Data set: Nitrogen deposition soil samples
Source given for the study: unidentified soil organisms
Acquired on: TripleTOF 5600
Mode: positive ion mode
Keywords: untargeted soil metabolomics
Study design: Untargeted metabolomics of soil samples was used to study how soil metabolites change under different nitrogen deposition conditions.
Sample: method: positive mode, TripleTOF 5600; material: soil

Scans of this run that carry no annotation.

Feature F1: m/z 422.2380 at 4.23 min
mz,intensity
46.0679,767
69.0336,93
119.0735,109
157.0863,94
205.1069,143
259.1102,80
259.1237,120
281.0773,167
291.1488,128
422.2342,999

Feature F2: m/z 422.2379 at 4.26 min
mz,intensity
46.0692,999
69.0342,107
87.0427,150
155.0738,160
205.1061,122
259.1085,138
281.0760,143
291.1434,219
377.1647,83
422.2386,571

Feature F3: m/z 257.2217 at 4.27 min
mz,intensity
46.0681,999
67.0576,135
79.0529,585

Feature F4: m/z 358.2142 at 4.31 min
mz,intensity
46.0675,145
80.0500,999
84.9634,64
91.0524,79
149.0273,112
215.1120,38
250.1091,55
276.0494,73
276.0736,58
341.0930,278

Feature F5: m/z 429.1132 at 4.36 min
mz,intensity
149.0246,165
193.0473,164
193.0567,62
237.0820,173
276.1237,75
341.0679,425
348.1852,42
385.0746,110
385.0999,210
429.1186,999

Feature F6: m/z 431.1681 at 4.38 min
mz,intensity
103.0546,428
133.0653,400
161.0597,629
177.0540,396
193.0844,999
215.0668,473
261.0832,320
307.0959,608
309.1313,261
321.1152,622

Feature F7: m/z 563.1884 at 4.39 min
mz,intensity
167.0694,396
191.0758,318
307.0922,215
314.1168,217
320.0739,165
335.0932,253
335.1048,168
367.1170,999
471.1616,200
503.1711,344

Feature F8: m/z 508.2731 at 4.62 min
mz,intensity
46.0676,229
87.0441,79
167.0628,109
173.0938,28
209.0815,92
273.1321,140
353.1287,119
377.1786,164
463.2235,136
508.2724,999

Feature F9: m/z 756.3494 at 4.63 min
mz,intensity
291.0954,125
323.1219,48
653.2631,110
653.2927,204
712.3655,999
756.3521,355

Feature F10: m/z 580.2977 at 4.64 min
mz,intensity
46.0718,219
155.0709,151
236.1648,620
259.1228,389
277.1383,537
302.1393,701
345.1407,449
363.1609,999
367.1488,155
367.1623,309

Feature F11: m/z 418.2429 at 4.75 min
mz,intensity
46.0676,600
55.0613,155
67.0578,114
80.0529,166
83.0500,64
93.0716,135
135.0766,81
157.1068,58
299.1026,161
418.2414,999

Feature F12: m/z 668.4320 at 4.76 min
mz,intensity
187.1475,204
189.1615,222
201.1612,529
205.1595,552
389.3230,245
407.3219,778
425.3296,641
453.3391,741
471.3365,999
489.3586,330

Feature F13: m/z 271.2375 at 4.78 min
mz,intensity
46.0680,999
67.0574,193
79.0556,458
91.0532,184
95.0852,544
121.1055,142
163.1522,329
173.1257,254
209.1491,559
226.1864,355

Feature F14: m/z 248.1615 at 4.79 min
mz,intensity
77.0378,236
79.0599,34
84.9588,71
91.0544,147
105.0323,217
124.0443,300
129.0694,44
130.0710,131
248.1591,999

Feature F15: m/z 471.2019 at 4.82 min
mz,intensity
167.0684,204
175.0794,192
191.0736,234
203.0634,207
215.0693,621
246.2428,931
277.0805,242
369.1392,372
395.1410,337
471.2016,999

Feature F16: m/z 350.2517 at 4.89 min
mz,intensity
46.0687,999
80.0489,166
107.0447,575
133.0585,641
134.0656,644

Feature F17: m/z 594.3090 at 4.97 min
mz,intensity
46.0685,83
155.0688,206
222.0910,78
266.9986,85
345.1553,291
356.0672,132
445.2068,147
463.2039,150
463.2647,150
594.3124,999

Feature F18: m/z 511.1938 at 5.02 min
mz,intensity
107.0521,57
219.0607,109
230.0502,28
465.2599,159
511.1981,999

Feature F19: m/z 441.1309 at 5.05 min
mz,intensity
261.1017,64
295.2144,74
299.0336,54
320.0839,69
347.1117,78
348.1170,142
349.1220,249
351.1330,67
397.1419,999
441.1331,506

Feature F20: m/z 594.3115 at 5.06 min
mz,intensity
46.0678,83
155.0699,51
241.1003,73
259.1145,126
291.1498,64
356.0750,59
377.1876,104
431.2127,52
463.2143,74
594.3111,999

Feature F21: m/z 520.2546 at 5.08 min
mz,intensity
248.0826,152
263.1076,260
281.0522,188
291.1043,292
323.1315,999
341.1336,99
383.1324,157
383.1568,241
425.1910,132
520.2603,146

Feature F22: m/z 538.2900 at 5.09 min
mz,intensity
147.0671,310
281.0492,999
282.0482,429
283.0485,859
328.9574,463
341.0148,236
413.2596,346
467.3087,276
505.0992,191
521.1198,291

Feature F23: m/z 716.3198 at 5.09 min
mz,intensity
153.0516,89
177.0540,175
181.0463,353
187.0746,130
191.0706,313
263.0984,194
384.1605,210
399.1363,143
417.1522,999
579.2192,172

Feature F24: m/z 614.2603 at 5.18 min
mz,intensity
105.0674,119
121.0648,999
209.0820,210
223.0918,159
223.1042,130
228.1973,409
251.0996,154
351.1205,109
359.0596,221
387.1762,115

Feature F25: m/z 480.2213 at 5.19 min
mz,intensity
182.0713,69
205.0431,74
225.0890,51
253.0754,109
297.0747,999
297.0957,148
329.1006,481

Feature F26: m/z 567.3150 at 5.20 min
mz,intensity
72.0856,59
346.6856,65
567.3142,999

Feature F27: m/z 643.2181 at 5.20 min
mz,intensity
121.0643,999
332.2021,55
332.2274,246
567.2197,71
567.2751,143

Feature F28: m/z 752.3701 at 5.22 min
mz,intensity
69.0364,40
155.0698,59
241.1105,49
259.1128,68
327.1513,77
345.1454,118
345.1591,39
363.1618,81
422.2673,87
752.3614,999

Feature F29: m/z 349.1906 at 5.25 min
mz,intensity
77.0413,72
95.0883,60
103.0528,272
131.0488,999
133.0656,155
163.0773,53
202.1183,117
202.1284,88
278.2163,69
349.1909,386

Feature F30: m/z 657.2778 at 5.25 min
mz,intensity
195.0615,32
209.0810,17
281.1062,154
295.1234,118
385.1603,67
430.1281,48
467.1843,37
467.2036,50
657.2839,999

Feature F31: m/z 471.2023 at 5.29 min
mz,intensity
167.0723,461
290.0958,195
304.0796,222
305.0793,735
319.0867,999
337.1123,936
351.1088,356
351.1261,951
453.1785,326
471.1965,415

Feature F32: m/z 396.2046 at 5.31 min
mz,intensity
95.0855,45
101.0589,139
236.0888,141
332.1902,999
332.2121,251
348.1833,257
350.2289,86

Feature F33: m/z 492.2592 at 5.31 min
mz,intensity
119.0502,258
137.0600,293
151.0721,256
161.0572,494
193.0863,367
217.0839,369
309.1127,999
323.1249,550
341.1306,667
341.1555,205

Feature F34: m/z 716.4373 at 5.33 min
mz,intensity
121.0651,751
214.1704,999
306.1358,398

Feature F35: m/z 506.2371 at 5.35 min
mz,intensity
134.9740,52
179.0630,45
195.0300,94
231.0605,68
231.0686,76
305.0760,156
323.0911,999
337.1052,92
355.1166,409
355.1314,53

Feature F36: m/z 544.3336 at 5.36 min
mz,intensity
142.1574,433
201.1206,229
243.2136,189
288.1498,411
375.1815,391
409.2498,163
439.3015,338
508.3075,999
526.3220,648
544.3281,282

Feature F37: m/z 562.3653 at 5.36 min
mz,intensity
129.0622,177
173.0762,358
243.2046,243
253.1832,248
271.1504,192
358.1870,221
545.2418,409
545.2699,545
545.3404,999
545.3790,363

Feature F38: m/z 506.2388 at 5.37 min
mz,intensity
137.0570,142
147.0457,115
179.0651,72
195.0324,82
201.0510,83
231.0652,288
249.0851,71
323.0876,999
337.1129,66
355.1208,595

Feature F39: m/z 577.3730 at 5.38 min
mz,intensity
199.1436,236
235.1479,135
362.2005,301
461.2755,340
492.2638,156
532.3459,284
534.1664,569
546.1723,247
560.3359,999
560.3624,125

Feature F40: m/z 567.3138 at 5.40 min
mz,intensity
70.0680,14
72.0842,57
121.0629,74
177.0560,234
509.2886,38
545.3259,157
558.8178,40
567.3133,999

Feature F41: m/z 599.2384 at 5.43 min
mz,intensity
105.0709,539
166.0388,290
213.0694,157
226.0664,543
286.0944,999
346.1227,703
377.0943,179
406.1519,974
406.6530,264
425.1294,275

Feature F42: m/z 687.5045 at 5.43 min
mz,intensity
105.0703,267
166.0413,145
185.0084,229
195.1143,288
277.2152,187
346.1272,174
376.2627,326
409.1581,999
506.3282,211
669.3846,655

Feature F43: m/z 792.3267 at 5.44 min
mz,intensity
105.0707,348
106.0738,119
121.0655,112
267.1219,101
387.1797,425
388.1835,999
389.1864,762
405.2086,229
406.1530,79
406.2114,160

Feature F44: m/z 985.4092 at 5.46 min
mz,intensity
166.0404,43
226.0654,50
286.0985,183
346.1209,563
406.1534,999
406.6537,117
409.1760,67
599.2422,478
599.3294,61
599.7320,183

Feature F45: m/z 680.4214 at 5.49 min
mz,intensity
69.0354,40
105.0708,62
231.2145,49
259.2049,81
276.2319,133
277.2142,100
294.2430,999
387.1918,59
409.1645,93
410.1628,57

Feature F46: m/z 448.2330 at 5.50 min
mz,intensity
69.0353,58
77.0398,41
93.0691,117
105.0700,999
111.0420,42
121.0645,365
129.0554,48
147.0653,90
267.1257,167
387.1811,416

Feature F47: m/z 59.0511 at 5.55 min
mz,intensity
41.0446,49
42.0144,220
43.0210,999
43.1689,45
44.0299,51
53.0039,69
59.0489,49

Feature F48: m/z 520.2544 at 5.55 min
mz,intensity
131.0520,85
135.0767,87
136.0536,87
147.0434,181
163.0738,159
179.0733,166
207.0631,517
259.0876,80
337.1076,999
369.1385,549

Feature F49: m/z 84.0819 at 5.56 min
mz,intensity
41.0420,33
42.0369,999
43.0565,103
57.9348,27

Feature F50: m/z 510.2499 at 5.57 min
mz,intensity
91.0524,306
105.0693,579
107.0489,760
133.0649,999
147.0725,367
147.0978,367
163.0748,746
181.0804,304
207.1055,299
325.1426,273

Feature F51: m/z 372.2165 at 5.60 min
mz,intensity
60.0834,273
73.0480,168
98.9853,117
105.0709,121
250.9664,186
267.0038,673
267.9906,128
268.0010,193
268.0172,193
356.0712,999

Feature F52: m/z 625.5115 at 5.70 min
mz,intensity
276.2373,342
277.2164,628
281.0967,287
294.2452,999
295.2318,677
296.2629,501
312.2529,393
314.2580,365
453.1751,365
539.1918,517

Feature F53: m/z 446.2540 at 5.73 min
mz,intensity
60.0839,54
81.0358,125
88.0771,65
102.0939,210
105.0696,213
119.0844,303
135.0857,322
256.2646,999
274.2793,459

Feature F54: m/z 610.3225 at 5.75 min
mz,intensity
193.0849,467
215.0708,232
266.9973,264
274.2760,999
307.0948,433
317.1416,636
325.0995,239
339.1174,323
355.0673,573
441.1914,466

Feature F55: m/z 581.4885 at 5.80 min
mz,intensity
157.0764,86
185.0727,97
254.2491,354
272.2581,382
274.2750,999
275.2836,57
337.2162,24

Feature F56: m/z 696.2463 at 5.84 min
mz,intensity
177.0533,999
269.0611,35
274.2758,107
293.2154,258
643.3860,219

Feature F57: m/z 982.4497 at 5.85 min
mz,intensity
69.0357,20
155.0710,335
173.0800,32
241.1124,57
259.1216,79
327.1473,178
345.1629,160
517.2305,420
689.2953,32
982.4381,999

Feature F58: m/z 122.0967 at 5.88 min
mz,intensity
53.0405,53
65.0394,162
77.0383,346
78.0328,54
79.0537,562
81.0695,121
106.0644,312
107.0703,290
120.0774,292
122.0949,999

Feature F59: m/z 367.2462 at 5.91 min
mz,intensity
88.0761,999
107.0500,174
108.0519,218
242.2504,261
281.0860,351
296.0658,325
297.0765,289
309.0874,295
321.1483,225
367.2467,482

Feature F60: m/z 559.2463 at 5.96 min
mz,intensity
137.0592,100
151.0388,155
171.0444,41
199.0395,73
203.0695,90
231.0645,125
290.2677,999
291.2741,65
327.1183,169
355.1172,433

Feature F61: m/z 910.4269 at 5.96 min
mz,intensity
155.0703,246
241.1098,110
259.1154,86
290.2739,99
327.1465,90
345.1566,78
431.1868,99
463.2114,68
807.3569,92
910.4270,999

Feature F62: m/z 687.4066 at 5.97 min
mz,intensity
120.0815,609
290.2664,592
441.2782,525
511.2781,566
574.3342,999
588.3508,607
642.4045,740
659.4003,856
659.4231,571
669.3865,719

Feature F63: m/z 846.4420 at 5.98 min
mz,intensity
119.0862,238
135.0808,75
281.1392,87
295.1178,25
397.2010,20
415.2108,999
432.2380,236

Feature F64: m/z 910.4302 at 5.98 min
mz,intensity
119.0853,225
135.0812,127
155.0694,175
241.1065,114
281.1404,90
415.2122,433
416.2163,147
495.2567,101
496.2794,133
910.4185,999

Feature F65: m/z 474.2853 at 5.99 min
mz,intensity
60.0833,211
69.0347,29
85.0322,32
107.0878,126
119.0865,999
135.0793,182
135.0942,24
281.1467,35
415.2081,389
474.2867,371

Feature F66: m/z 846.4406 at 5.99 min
mz,intensity
119.0860,270
135.0813,103
147.0661,21
281.1396,149
290.2688,21
295.1186,35
397.2000,34
415.2102,999
416.2145,22
432.2372,277

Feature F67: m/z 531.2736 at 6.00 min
mz,intensity
80.0517,21
91.0556,33
119.0865,999
133.0658,133
235.1478,21
263.1283,82
307.1208,21
397.2043,43
411.1824,28
531.2741,175

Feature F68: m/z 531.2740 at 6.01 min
mz,intensity
91.0552,27
111.0441,25
119.0859,999
133.0647,143
135.0794,30
235.1488,25
263.1270,89
397.2027,42
411.1760,31
531.2744,165

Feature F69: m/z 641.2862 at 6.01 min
mz,intensity
119.0853,539
166.0369,288
233.0737,375
257.0308,92
300.1110,796
367.1468,611
392.1288,75
434.1835,999
434.6810,342
453.1553,228

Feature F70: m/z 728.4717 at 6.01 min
mz,intensity
119.0850,367
135.0807,132
214.1786,91
261.2213,140
278.2455,173
279.2278,359
281.1370,84
296.2575,999
314.2658,397
415.2112,333

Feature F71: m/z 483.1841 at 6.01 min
mz,intensity
101.0090,132
119.0851,192
125.0068,74
129.0028,175
141.0035,104
153.0023,136
215.0382,847
349.1092,999
349.1327,41
483.1855,360

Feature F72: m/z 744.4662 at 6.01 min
mz,intensity
119.0864,296
135.0809,95
281.1379,75
294.2395,26
312.2545,25
330.2596,40
415.2115,999
416.2140,57
432.2386,220

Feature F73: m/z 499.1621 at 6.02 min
mz,intensity
98.9756,84
124.9909,237
185.0095,99
233.0467,111
259.0651,227
277.0855,66
365.0882,70
453.1467,360
453.1676,164
499.1628,999

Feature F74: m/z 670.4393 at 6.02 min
mz,intensity
119.0866,935
135.0811,241
239.1486,250
256.1822,114
256.2273,558
281.1380,87
415.2099,999
453.1461,221
454.1576,83
499.1500,116

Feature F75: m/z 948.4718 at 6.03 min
mz,intensity
119.0855,231
135.0790,54
281.1357,114
281.1563,27
323.1336,29
415.2083,999
432.2429,401
457.2300,35
534.1223,126
534.3038,38

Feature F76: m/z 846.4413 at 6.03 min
mz,intensity
119.0858,244
135.0806,85
281.1385,107
295.1173,28
397.2004,29
415.2096,999
432.2361,243

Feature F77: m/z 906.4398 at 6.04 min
mz,intensity
119.0861,286
135.0805,115
281.1400,150
397.2033,46
415.2127,999
415.2449,34
416.2167,58
432.2404,190
492.1336,79
492.2362,374

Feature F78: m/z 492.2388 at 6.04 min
mz,intensity
107.0496,519
117.0723,122
133.0661,225
145.0633,762
159.0811,77
163.0739,536
189.0983,85
207.1025,163
325.1420,758
492.2319,999

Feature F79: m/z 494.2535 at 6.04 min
mz,intensity
80.0511,999
107.0861,36
119.0860,445
135.0807,96
281.1372,31
415.2117,197
494.2494,23

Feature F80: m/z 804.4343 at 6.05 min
mz,intensity
119.0860,279
135.0806,65
281.1393,69
295.1170,26
397.1996,30
415.2102,999
416.2130,32
432.2355,262

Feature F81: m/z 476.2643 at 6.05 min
mz,intensity
83.0529,28
91.0521,51
107.0849,125
111.0436,60
119.0862,999
135.0792,215
281.1419,127
318.2265,40
415.2079,491
417.2259,77

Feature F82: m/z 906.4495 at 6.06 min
mz,intensity
119.0858,170
135.0773,44
163.0760,44
415.2103,999
432.2244,166
432.2414,142
437.1918,68
492.1360,59
492.2308,355
653.3666,39

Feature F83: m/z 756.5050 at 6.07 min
mz,intensity
119.0851,144
151.0395,54
193.1628,49
271.2361,95
289.2515,90
306.2787,503
307.2659,387
324.2910,999
325.2939,32
415.2101,54

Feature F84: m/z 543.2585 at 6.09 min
mz,intensity
137.0644,107
215.0699,175
216.0735,135
247.0795,144
307.0956,402
339.1234,723
357.1391,278
372.2164,71
437.1854,173
441.1975,999

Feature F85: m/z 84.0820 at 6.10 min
mz,intensity
41.0417,235
42.0371,999
43.0571,171
57.9354,31
68.0530,50

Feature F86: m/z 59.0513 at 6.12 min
mz,intensity
41.0416,124
42.0137,70
42.8904,22
43.0209,999
44.0281,39
44.7934,22
53.0049,36
54.0121,24
59.0508,121

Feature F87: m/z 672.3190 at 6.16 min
mz,intensity
195.1142,117
294.1873,143
295.1774,206
394.2484,83
408.2635,84
479.3372,160
506.2994,106
507.3347,223
626.3102,117
654.3952,999

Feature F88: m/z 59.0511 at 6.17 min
mz,intensity
41.0435,35
42.0134,121
42.0254,58
43.0210,999
44.0277,45
59.0514,117

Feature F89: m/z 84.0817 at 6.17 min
mz,intensity
41.0418,131
42.0374,999
43.0569,195
53.0056,22
57.9367,50
68.0502,33

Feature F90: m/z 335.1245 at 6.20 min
mz,intensity
91.0536,32
335.1222,999

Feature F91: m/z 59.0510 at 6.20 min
mz,intensity
41.0401,62
42.0137,58
42.8903,45
43.0203,999
44.0266,36
59.0493,75

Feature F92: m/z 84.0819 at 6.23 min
mz,intensity
41.0426,192
41.9122,24
42.0378,999
43.0574,224

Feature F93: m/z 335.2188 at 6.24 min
mz,intensity
335.1244,971
335.1393,136
335.2137,999
335.2440,319

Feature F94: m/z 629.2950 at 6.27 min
mz,intensity
69.0342,160
155.0712,160
173.0884,127
215.1452,141
316.2210,684
317.2232,115
334.2362,176
336.2547,999
345.1552,119
345.1683,60

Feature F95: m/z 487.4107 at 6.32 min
mz,intensity
119.0850,84
180.1405,118
198.1478,124
242.1737,999
387.3102,152
405.3115,309
423.3304,182
451.3251,350
469.3229,263
487.4053,618

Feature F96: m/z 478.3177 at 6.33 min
mz,intensity
46.0695,14
81.0704,72
107.0894,41
147.1134,24
277.2135,66
369.2505,38
434.2613,249
478.3113,999

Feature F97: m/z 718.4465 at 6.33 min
mz,intensity
72.0815,175
277.1171,114
304.2977,239
304.3044,120
376.1930,200
401.3532,137
588.3555,374
665.6182,708
701.4150,999
701.4514,636

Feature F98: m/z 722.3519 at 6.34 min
mz,intensity
185.0601,93
318.2366,184
332.2238,125
391.1330,119
427.2462,106
441.2412,108
451.1489,237
483.1718,999
603.2637,126
687.3267,180

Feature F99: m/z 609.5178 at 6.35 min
mz,intensity
266.9974,219
277.2124,96
278.2387,191
278.2602,287
294.2368,246
296.2641,197
314.2613,153
316.2230,999
355.0763,252
356.1164,108

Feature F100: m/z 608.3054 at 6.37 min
mz,intensity
175.0755,449
243.2085,272
261.2176,352
277.2232,261
278.2479,999
289.1420,207
295.2567,210
313.2623,247
330.1701,285
355.1217,295

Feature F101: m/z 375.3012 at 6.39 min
mz,intensity
46.0691,105
80.0516,999
105.0667,40
121.1010,128

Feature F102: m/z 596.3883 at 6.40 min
mz,intensity
107.0506,56
119.0344,79
133.0679,105
145.0673,153
163.0764,69
251.1095,29
307.1287,127
318.2386,999
318.2627,226
351.1266,136

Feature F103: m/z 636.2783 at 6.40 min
mz,intensity
107.0842,73
149.0616,115
161.0652,60
261.2185,115
291.1016,121
291.1165,61
323.1263,999
383.1468,185
485.2151,260
636.2773,239

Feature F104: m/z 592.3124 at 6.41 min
mz,intensity
244.2158,227
261.2265,411
262.2205,265
278.2460,303
279.2478,364
307.0915,255
317.1381,999
441.1738,324
441.1954,668
592.3163,354

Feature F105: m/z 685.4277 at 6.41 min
mz,intensity
278.2444,137
294.1874,155
295.2480,113
317.1273,117
407.2545,266
520.3389,225
520.3722,169
639.3512,166
667.3949,319
667.4214,999

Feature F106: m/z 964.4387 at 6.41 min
mz,intensity
69.0348,36
155.0696,180
241.1054,104
259.1161,34
327.1434,99
413.1827,82
499.2106,55
517.2263,39
585.2598,67
964.4359,999

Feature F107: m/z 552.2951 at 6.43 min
mz,intensity
105.0694,131
107.0489,381
121.0644,188
133.0644,388
145.0656,331
147.0805,176
163.0750,999
325.1447,182
343.1504,143
552.2892,557

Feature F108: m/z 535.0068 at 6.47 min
mz,intensity
103.0559,32
107.0478,99
145.0775,77
159.0753,20
163.0734,304
280.0414,80
346.9690,89
490.9760,35
490.9918,159
535.0054,999

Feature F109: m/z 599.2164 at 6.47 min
mz,intensity
83.0498,461
227.0897,279
327.1397,175
336.0963,157
399.1134,214
425.1035,240
499.1592,297
499.6664,135
525.1418,113
599.2093,999

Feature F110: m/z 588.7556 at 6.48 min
mz,intensity
55.0545,129
83.0492,999
97.0291,83
101.0580,152
209.0783,211
227.0877,922
228.0933,153
245.0996,524
277.2113,140
327.1400,728

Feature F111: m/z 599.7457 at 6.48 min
mz,intensity
83.0502,999
97.0273,120
101.0602,144
227.0919,620
327.1427,466
349.1278,125
411.1269,184
425.1197,214
499.6623,324
529.1881,146

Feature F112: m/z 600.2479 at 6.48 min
mz,intensity
83.0499,999
101.0604,252
227.0909,682
327.1406,425
343.0749,195
400.1225,200
411.1099,234
425.1195,304
426.1212,377
500.6817,365

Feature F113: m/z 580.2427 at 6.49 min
mz,intensity
83.0489,999
97.0286,145
101.0583,355
127.0412,172
209.0785,142
227.0908,700
245.0984,728
246.1056,228
327.1368,488
471.1773,347

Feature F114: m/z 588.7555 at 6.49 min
mz,intensity
55.0565,112
83.0500,999
101.0611,158
127.0410,106
209.0796,180
227.0890,528
228.1006,83
245.1009,532
327.1482,572
489.2114,165

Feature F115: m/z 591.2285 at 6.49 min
mz,intensity
83.0495,999
227.0930,516
245.1032,395
265.0886,412
313.0785,290
327.1469,267
409.1338,792
410.1413,332
574.2902,275
591.2245,795

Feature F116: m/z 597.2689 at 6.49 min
mz,intensity
83.0507,999
101.0603,201
209.0818,179
227.0918,848
245.1026,611
309.1321,131
327.1456,754
453.1753,106
471.1879,163
489.1977,326

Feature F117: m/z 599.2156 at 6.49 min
mz,intensity
83.0500,393
227.0922,179
281.0711,110
327.1440,117
336.0943,132
399.1102,266
425.1053,281
499.1566,202
499.6703,143
599.2130,999

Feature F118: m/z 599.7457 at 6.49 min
mz,intensity
55.0569,163
83.0510,999
97.0289,184
139.0075,176
227.0909,705
327.1418,582
425.1130,267
499.1584,205
499.6671,380
529.1846,181
